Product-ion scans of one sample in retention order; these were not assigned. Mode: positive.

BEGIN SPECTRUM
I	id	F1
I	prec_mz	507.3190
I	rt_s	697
peak_mz            Relative intensity
254.1323           0.09
270.3184           0.11
287.1140           0.08
311.3328           0.08
437.2386           0.12
441.3021           0.08
504.3181           0.12
505.3114           0.10
505.5530           0.15
507.3251           1.00
END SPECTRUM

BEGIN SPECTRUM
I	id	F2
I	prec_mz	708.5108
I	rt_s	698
peak_mz            Relative intensity
439.2038           0.22
495.2664           1.00
496.2683           0.35
551.3311           0.57
552.3312           0.21
607.3854           0.20
608.4017           0.15
663.4539           0.41
664.4622           0.35
708.5093           0.86
END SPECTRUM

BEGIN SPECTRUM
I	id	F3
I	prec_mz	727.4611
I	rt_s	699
peak_mz            Relative intensity
685.4378           1.00
686.4399           0.55
687.4432           0.17
688.4431           0.03
727.4619           0.12
END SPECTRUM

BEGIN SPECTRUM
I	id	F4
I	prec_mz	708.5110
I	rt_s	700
peak_mz            Relative intensity
439.2076           0.30
495.2681           1.00
496.2716           0.30
551.3312           0.46
552.3312           0.17
607.3942           0.13
608.4033           0.07
663.4560           0.54
664.4581           0.27
708.5155           0.49
END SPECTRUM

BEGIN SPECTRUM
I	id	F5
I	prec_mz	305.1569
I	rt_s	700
peak_mz            Relative intensity
174.9749           0.03
303.1373           0.11
303.1924           0.03
303.2355           0.04
305.1582           1.00
END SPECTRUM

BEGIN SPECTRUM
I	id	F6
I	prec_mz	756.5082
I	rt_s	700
peak_mz            Relative intensity
94.0665            0.46
226.9529           0.34
268.9585           0.16
362.9309           0.16
430.9121           0.17
663.4619           0.15
685.4399           1.00
686.4446           0.79
687.4453           0.25
753.4284           0.18
END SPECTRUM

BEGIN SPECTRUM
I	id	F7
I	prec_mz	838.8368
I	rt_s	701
peak_mz            Relative intensity
173.1225           1.00
174.1257           0.12
176.1896           0.16
227.0080           0.69
431.0293           0.13
499.0223           0.12
567.0364           0.20
635.0372           0.21
703.0519           0.25
771.6770           0.15
END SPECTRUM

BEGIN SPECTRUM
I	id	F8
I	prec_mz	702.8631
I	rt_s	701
peak_mz            Relative intensity
159.0054           0.18
227.0083           1.00
363.0154           0.20
431.0239           0.79
439.3131           0.17
495.3911           0.67
499.0326           0.38
551.4641           0.23
607.5353           0.13
663.6211           0.53
END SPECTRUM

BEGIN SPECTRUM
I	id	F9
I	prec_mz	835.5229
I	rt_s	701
peak_mz            Relative intensity
159.0043           0.09
171.1064           0.07
173.1233           1.00
174.1253           0.14
227.0083           0.39
363.0147           0.09
431.0281           0.13
567.0303           0.14
635.0368           0.12
703.0385           0.12
END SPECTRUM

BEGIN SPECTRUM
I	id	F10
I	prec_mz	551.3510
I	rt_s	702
peak_mz            Relative intensity
242.9936           0.35
415.0567           0.33
425.3309           0.32
462.4422           0.37
481.3802           1.00
503.3812           0.44
508.6853           0.32
511.3752           0.37
517.4565           0.34
548.7139           0.41
END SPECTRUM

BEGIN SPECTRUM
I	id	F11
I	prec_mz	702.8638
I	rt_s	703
peak_mz            Relative intensity
159.0047           0.53
227.0068           1.00
363.0154           0.26
431.0184           0.56
439.3112           0.20
495.3886           0.62
499.0349           0.31
551.4637           0.36
607.5505           0.22
663.6168           0.51
END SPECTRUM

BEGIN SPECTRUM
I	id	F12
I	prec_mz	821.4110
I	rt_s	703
peak_mz            Relative intensity
158.1341           0.08
159.0063           0.09
160.1521           0.09
227.0090           0.31
658.5332           0.10
685.6085           1.00
686.6125           0.53
687.6130           0.15
817.7415           0.11
819.8201           0.09
END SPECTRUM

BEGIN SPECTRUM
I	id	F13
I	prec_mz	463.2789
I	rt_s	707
peak_mz            Relative intensity
158.9665           0.93
165.0593           0.62
219.0933           0.50
226.9509           1.00
259.9247           0.46
357.1453           0.46
393.2273           0.50
461.0515           0.50
461.2750           0.76
461.3037           0.98
END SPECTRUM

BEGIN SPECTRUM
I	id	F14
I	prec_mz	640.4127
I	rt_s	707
peak_mz            Relative intensity
228.9595           0.21
283.2659           0.25
284.2624           0.13
443.1723           0.12
569.3176           0.33
607.8691           0.16
637.3973           0.32
638.3804           0.13
638.4659           0.12
640.4152           1.00
END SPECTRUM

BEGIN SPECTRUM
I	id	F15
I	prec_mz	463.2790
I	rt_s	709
peak_mz            Relative intensity
91.9780            0.29
158.9641           0.48
219.0924           0.33
226.9507           0.80
243.3079           0.33
366.8262           0.31
389.0999           0.29
393.2070           1.00
394.2125           0.52
419.2282           0.29
END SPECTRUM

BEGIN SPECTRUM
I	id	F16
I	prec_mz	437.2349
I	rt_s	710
peak_mz            Relative intensity
184.8882           0.05
252.8848           0.09
300.9947           0.05
301.1765           0.06
320.8704           0.05
371.1596           0.09
381.7775           0.06
434.2849           0.06
434.7615           0.08
437.2379           1.00
END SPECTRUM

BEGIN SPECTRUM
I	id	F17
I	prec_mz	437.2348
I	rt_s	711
peak_mz            Relative intensity
163.0254           0.05
200.9781           0.05
251.1380           0.05
288.1621           0.05
301.1832           0.05
303.8265           0.05
434.3036           0.05
434.3474           0.05
435.2870           0.06
437.2361           1.00
END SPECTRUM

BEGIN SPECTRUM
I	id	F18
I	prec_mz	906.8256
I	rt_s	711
peak_mz            Relative intensity
158.9638           0.28
226.9532           1.00
265.9650           0.22
362.9285           0.19
430.9131           0.31
566.8917           0.18
634.8812           0.21
702.8701           0.28
770.8611           0.22
903.5821           0.31
END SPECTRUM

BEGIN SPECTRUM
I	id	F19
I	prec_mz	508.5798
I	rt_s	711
peak_mz            Relative intensity
127.0385           0.08
282.3066           0.13
385.2316           0.11
425.1918           0.09
437.2331           0.10
441.2979           0.15
505.8301           0.08
506.5305           0.09
506.9498           0.10
508.5825           1.00
END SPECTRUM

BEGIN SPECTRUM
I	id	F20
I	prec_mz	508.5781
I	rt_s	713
peak_mz            Relative intensity
156.0792           0.09
226.9478           0.09
254.2847           0.14
282.3127           0.09
409.0218           0.09
437.2477           0.09
438.2351           0.16
439.4093           0.10
441.3038           0.20
508.5800           1.00
END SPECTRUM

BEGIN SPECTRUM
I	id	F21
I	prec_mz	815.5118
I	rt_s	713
peak_mz            Relative intensity
226.9520           0.17
227.9577           0.10
268.9673           0.11
320.8738           0.14
325.0644           0.14
342.9606           0.11
371.1771           0.13
430.9170           0.10
676.8823           0.10
815.5112           1.00
END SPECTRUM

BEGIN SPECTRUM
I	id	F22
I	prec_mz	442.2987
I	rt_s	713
peak_mz            Relative intensity
172.1112           0.28
217.1038           0.26
232.1386           0.37
265.1456           0.30
286.3130           0.26
371.1601           0.27
399.2313           0.41
399.2671           0.28
440.4655           0.28
442.2997           1.00
END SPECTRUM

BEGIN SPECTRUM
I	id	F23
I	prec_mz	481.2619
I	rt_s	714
peak_mz            Relative intensity
212.2307           0.07
232.1322           0.08
315.1519           0.08
373.2193           0.08
393.2010           0.08
441.3017           0.33
442.3022           0.13
461.2986           0.10
479.2556           0.12
481.2618           1.00
END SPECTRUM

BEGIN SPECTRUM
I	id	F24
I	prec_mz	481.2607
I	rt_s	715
peak_mz            Relative intensity
210.1191           0.06
258.2764           0.05
277.9216           0.05
282.3220           0.08
300.3381           0.05
441.2951           0.06
442.2917           0.08
478.2637           0.06
479.2243           0.06
481.2608           1.00
END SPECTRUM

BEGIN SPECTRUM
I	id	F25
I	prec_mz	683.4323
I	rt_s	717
peak_mz            Relative intensity
495.2608           0.06
598.8226           0.05
627.4840           0.06
664.4450           0.05
665.4590           0.07
680.4158           0.05
681.3696           0.06
681.4686           0.05
681.7562           0.05
683.4327           1.00
END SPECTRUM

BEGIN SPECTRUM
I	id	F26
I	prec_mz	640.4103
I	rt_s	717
peak_mz            Relative intensity
158.9638           0.32
226.9492           0.24
236.9722           0.17
256.9034           0.19
311.2907           0.28
437.1536           0.21
569.3209           0.26
570.3195           0.21
591.3166           0.20
640.4072           1.00
END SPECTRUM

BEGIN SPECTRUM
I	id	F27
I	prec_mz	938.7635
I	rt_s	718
peak_mz            Relative intensity
158.9605           0.25
226.9522           1.00
294.9391           0.15
362.9230           0.18
430.9169           0.20
498.9019           0.19
522.5933           0.23
566.8892           0.24
770.8577           0.15
772.4929           0.16
END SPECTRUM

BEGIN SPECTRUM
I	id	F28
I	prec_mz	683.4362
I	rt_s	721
peak_mz            Relative intensity
226.9494           0.06
265.9641           0.07
285.0620           0.05
430.9198           0.08
548.3581           0.05
613.3489           0.09
614.3436           0.05
663.4334           0.05
681.4504           0.04
683.4334           1.00
END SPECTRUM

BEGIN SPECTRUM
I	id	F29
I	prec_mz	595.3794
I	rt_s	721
peak_mz            Relative intensity
158.9659           0.15
226.9526           0.09
255.2867           0.12
256.9602           0.11
268.3022           0.10
362.9271           0.10
525.2854           0.10
547.2695           0.10
592.6932           0.09
595.3831           1.00
END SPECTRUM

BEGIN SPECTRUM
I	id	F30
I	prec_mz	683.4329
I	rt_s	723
peak_mz            Relative intensity
283.2669           0.04
362.9275           0.06
430.9097           0.05
437.2416           0.05
498.9447           0.05
596.3568           0.06
613.3333           0.10
621.6058           0.05
681.4464           0.06
683.4336           1.00
END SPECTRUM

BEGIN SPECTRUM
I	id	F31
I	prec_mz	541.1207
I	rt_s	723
peak_mz            Relative intensity
129.9869           0.08
205.1236           0.08
300.0590           0.12
319.0433           0.08
382.8391           0.08
481.2677           0.10
505.1031           0.09
538.5892           0.22
539.3132           0.22
541.1206           1.00
END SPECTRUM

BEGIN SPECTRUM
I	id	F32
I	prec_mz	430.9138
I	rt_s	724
peak_mz            Relative intensity
151.0379           0.05
158.9642           0.32
226.9521           1.00
227.9534           0.19
364.1506           0.08
386.3715           0.05
429.1657           0.07
429.2460           0.06
429.2772           0.07
429.3231           0.19
END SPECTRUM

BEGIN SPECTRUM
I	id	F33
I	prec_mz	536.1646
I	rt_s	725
peak_mz            Relative intensity
129.9892           0.83
158.9615           0.47
226.9539           0.67
265.9618           1.00
281.0499           0.67
282.3239           0.44
284.2930           0.47
469.9220           0.42
519.1362           0.71
534.3759           0.41
END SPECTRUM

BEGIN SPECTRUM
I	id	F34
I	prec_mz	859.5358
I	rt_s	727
peak_mz            Relative intensity
226.9508           0.31
311.9436           0.11
315.1967           0.12
387.2392           0.10
430.9140           0.11
441.3013           0.12
467.5317           0.11
498.8887           0.12
498.9064           0.15
859.5424           1.00
END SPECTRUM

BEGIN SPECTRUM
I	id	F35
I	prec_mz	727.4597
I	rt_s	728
peak_mz            Relative intensity
158.9637           0.13
227.9598           0.07
233.1516           0.07
253.8721           0.06
362.9317           0.08
658.3783           0.09
685.4323           0.25
686.4351           0.29
687.4432           0.07
727.4573           1.00
END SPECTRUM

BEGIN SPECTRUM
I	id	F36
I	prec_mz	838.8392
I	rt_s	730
peak_mz            Relative intensity
158.9637           0.20
226.9504           1.00
294.9345           0.12
362.9225           0.30
430.9157           0.23
566.8871           0.27
634.8703           0.23
702.8629           0.33
770.8560           0.12
771.4820           0.15
END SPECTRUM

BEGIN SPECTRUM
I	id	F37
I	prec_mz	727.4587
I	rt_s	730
peak_mz            Relative intensity
226.9526           0.07
362.9423           0.05
388.8660           0.05
391.8230           0.05
399.3402           0.05
433.2578           0.05
583.9141           0.05
685.4287           0.28
686.4430           0.05
727.4587           1.00
END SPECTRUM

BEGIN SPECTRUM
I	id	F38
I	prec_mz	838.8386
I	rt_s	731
peak_mz            Relative intensity
158.9652           0.24
226.9497           1.00
265.9655           0.21
430.9113           0.38
498.8979           0.15
499.9020           0.13
566.8875           0.29
634.8716           0.23
702.8521           0.23
770.8456           0.19
END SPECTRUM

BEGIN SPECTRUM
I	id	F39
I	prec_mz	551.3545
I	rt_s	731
peak_mz            Relative intensity
257.2686           0.10
481.2686           0.18
482.2653           0.10
493.5484           0.09
508.5415           0.50
509.5454           0.20
510.5578           0.11
534.5645           0.08
548.5728           0.10
551.3505           1.00
END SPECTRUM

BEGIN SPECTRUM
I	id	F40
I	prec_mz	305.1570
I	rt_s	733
peak_mz            Relative intensity
117.0792           0.06
151.9664           0.03
194.1684           0.04
217.1006           0.04
235.1410           0.03
252.8939           0.04
303.1005           0.07
303.1367           0.14
303.1944           0.04
305.1569           1.00
END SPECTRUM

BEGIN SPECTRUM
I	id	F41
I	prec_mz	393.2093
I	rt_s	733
peak_mz            Relative intensity
149.0194           0.05
158.9605           0.13
226.9485           0.08
256.9615           0.05
277.9917           0.05
291.1555           0.05
346.2781           0.05
362.6863           0.05
391.2003           0.12
393.2108           1.00
END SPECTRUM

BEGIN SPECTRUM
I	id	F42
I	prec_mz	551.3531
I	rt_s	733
peak_mz            Relative intensity
282.3090           0.10
439.8427           0.09
464.5201           0.14
481.2647           0.30
482.2735           0.10
508.5448           1.00
509.5519           0.35
514.5181           0.09
517.9911           0.09
551.3572           0.93
END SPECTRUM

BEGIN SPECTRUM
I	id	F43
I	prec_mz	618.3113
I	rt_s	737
peak_mz            Relative intensity
315.0570           1.00
316.0586           0.35
317.0547           0.47
333.0659           0.39
335.0664           0.19
521.2209           0.47
523.2207           0.28
577.2846           0.83
578.2892           0.31
579.2823           0.34
END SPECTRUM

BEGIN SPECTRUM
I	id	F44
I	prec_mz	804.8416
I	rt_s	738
peak_mz            Relative intensity
158.9634           0.25
226.9518           1.00
265.9634           0.16
324.3441           0.11
362.9264           0.29
401.9325           0.15
430.9175           0.37
433.3795           0.12
566.8814           0.22
605.8948           0.11
END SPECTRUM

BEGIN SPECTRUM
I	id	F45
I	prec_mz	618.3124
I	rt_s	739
peak_mz            Relative intensity
315.0582           1.00
317.0544           0.56
333.0670           0.53
335.0626           0.20
521.2241           0.53
522.2308           0.26
523.2216           0.32
577.2899           0.81
578.2900           0.26
579.2833           0.40
END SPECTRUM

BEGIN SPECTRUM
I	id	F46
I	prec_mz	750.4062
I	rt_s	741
peak_mz            Relative intensity
226.9486           0.06
655.3033           0.05
694.3533           0.07
709.3811           1.00
710.3864           0.48
711.3782           0.54
712.3812           0.12
713.3909           0.06
746.8434           0.12
747.8456           0.13
END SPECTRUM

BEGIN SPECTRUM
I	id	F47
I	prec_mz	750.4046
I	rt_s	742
peak_mz            Relative intensity
226.9516           0.03
693.3509           0.04
694.3478           0.03
709.3816           1.00
710.3829           0.54
711.3804           0.51
712.3810           0.21
713.3846           0.04
746.8453           0.05
747.8507           0.05
END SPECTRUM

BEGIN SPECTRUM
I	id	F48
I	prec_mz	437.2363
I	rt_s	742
peak_mz            Relative intensity
129.9871           0.06
158.9646           0.07
226.9474           0.06
301.1754           0.09
326.3372           0.06
372.1938           0.07
406.2208           0.06
434.2242           0.07
435.2799           0.07
437.2354           1.00
END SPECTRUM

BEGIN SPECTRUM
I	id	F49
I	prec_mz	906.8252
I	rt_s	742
peak_mz            Relative intensity
226.9500           1.00
362.9232           0.35
430.9173           0.17
452.4796           0.20
498.8982           0.14
566.8920           0.18
634.8782           0.35
702.8694           0.19
903.5704           0.22
904.5674           0.26
END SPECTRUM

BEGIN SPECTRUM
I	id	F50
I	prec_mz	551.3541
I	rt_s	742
peak_mz            Relative intensity
226.9533           0.14
254.2868           0.15
282.3138           0.18
464.5150           0.16
465.2402           0.15
481.2645           0.22
482.2671           0.23
508.5437           1.00
509.5427           0.27
551.3546           0.95
END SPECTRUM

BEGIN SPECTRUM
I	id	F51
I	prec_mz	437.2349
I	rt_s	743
peak_mz            Relative intensity
165.0182           0.04
185.0484           0.05
185.9022           0.04
259.1292           0.07
323.1557           0.04
367.0432           0.05
434.2632           0.05
434.2921           0.07
435.2125           0.06
437.2363           1.00
END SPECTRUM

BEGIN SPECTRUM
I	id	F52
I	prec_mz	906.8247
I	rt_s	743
peak_mz            Relative intensity
158.9639           0.14
226.9523           1.00
362.9256           0.24
430.9151           0.27
566.8812           0.13
634.8693           0.26
702.8574           0.18
770.8490           0.22
838.8322           0.14
903.5573           0.38
END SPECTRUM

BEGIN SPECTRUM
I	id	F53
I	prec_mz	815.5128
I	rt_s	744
peak_mz            Relative intensity
145.9622           0.09
158.9645           0.13
200.9498           0.12
226.9536           0.25
232.9767           0.09
284.0682           0.09
294.0263           0.08
362.9276           0.12
430.9012           0.12
815.5148           1.00
END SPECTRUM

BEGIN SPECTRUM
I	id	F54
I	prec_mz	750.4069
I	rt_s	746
peak_mz            Relative intensity
693.3534           0.02
709.3862           1.00
710.3890           0.49
711.3851           0.48
712.3871           0.21
713.3860           0.04
750.4094           0.03
END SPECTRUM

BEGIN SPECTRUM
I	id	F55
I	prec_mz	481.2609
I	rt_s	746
peak_mz            Relative intensity
97.1023            0.06
199.0925           0.05
254.2865           0.05
286.3242           0.05
294.6929           0.06
402.4686           0.06
441.3048           0.07
442.3029           0.07
479.2413           0.13
481.2652           1.00
END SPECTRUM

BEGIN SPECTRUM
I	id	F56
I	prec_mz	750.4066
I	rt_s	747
peak_mz            Relative intensity
693.3516           0.03
709.3856           1.00
710.3881           0.51
711.3852           0.52
712.3857           0.19
713.3898           0.03
END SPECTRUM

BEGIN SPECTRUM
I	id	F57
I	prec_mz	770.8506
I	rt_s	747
peak_mz            Relative intensity
158.9658           0.32
226.9532           1.00
227.9513           0.25
294.9400           0.20
362.9289           0.32
430.9171           0.45
431.9254           0.19
498.9024           0.44
566.8922           0.38
701.3950           0.14
END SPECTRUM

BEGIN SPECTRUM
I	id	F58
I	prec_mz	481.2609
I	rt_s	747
peak_mz            Relative intensity
107.9653           0.06
144.0810           0.08
255.2935           0.07
308.3500           0.07
324.8157           0.07
442.3065           0.08
478.3275           0.07
478.5277           0.09
479.2562           0.09
481.2657           1.00
END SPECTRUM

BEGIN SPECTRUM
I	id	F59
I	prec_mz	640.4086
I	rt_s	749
peak_mz            Relative intensity
122.0981           0.51
130.1618           0.24
171.0734           0.25
226.9531           0.44
283.2577           0.31
430.9093           0.25
569.3249           0.42
570.3147           0.28
638.6781           0.45
640.4166           1.00
END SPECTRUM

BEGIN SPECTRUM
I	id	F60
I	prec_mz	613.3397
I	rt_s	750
peak_mz            Relative intensity
276.9665           0.07
304.9740           0.09
342.9666           0.08
435.1789           0.08
475.3024           0.10
548.4716           0.08
572.0393           0.10
610.3716           0.10
611.3676           0.08
613.3392           1.00
END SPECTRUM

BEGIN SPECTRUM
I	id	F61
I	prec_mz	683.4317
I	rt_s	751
peak_mz            Relative intensity
158.9632           0.16
209.0472           0.07
226.9504           0.14
363.2848           0.07
430.9104           0.12
458.1911           0.07
481.1537           0.07
613.3458           0.12
681.4122           0.11
683.4344           1.00
END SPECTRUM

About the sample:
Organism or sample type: Cyanobacteria
Instrument: maXis
Preparation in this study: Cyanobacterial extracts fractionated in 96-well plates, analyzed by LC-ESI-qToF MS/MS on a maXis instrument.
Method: LC-ESI-qToF MS/MS, maXis
Study: Cyanobacteria
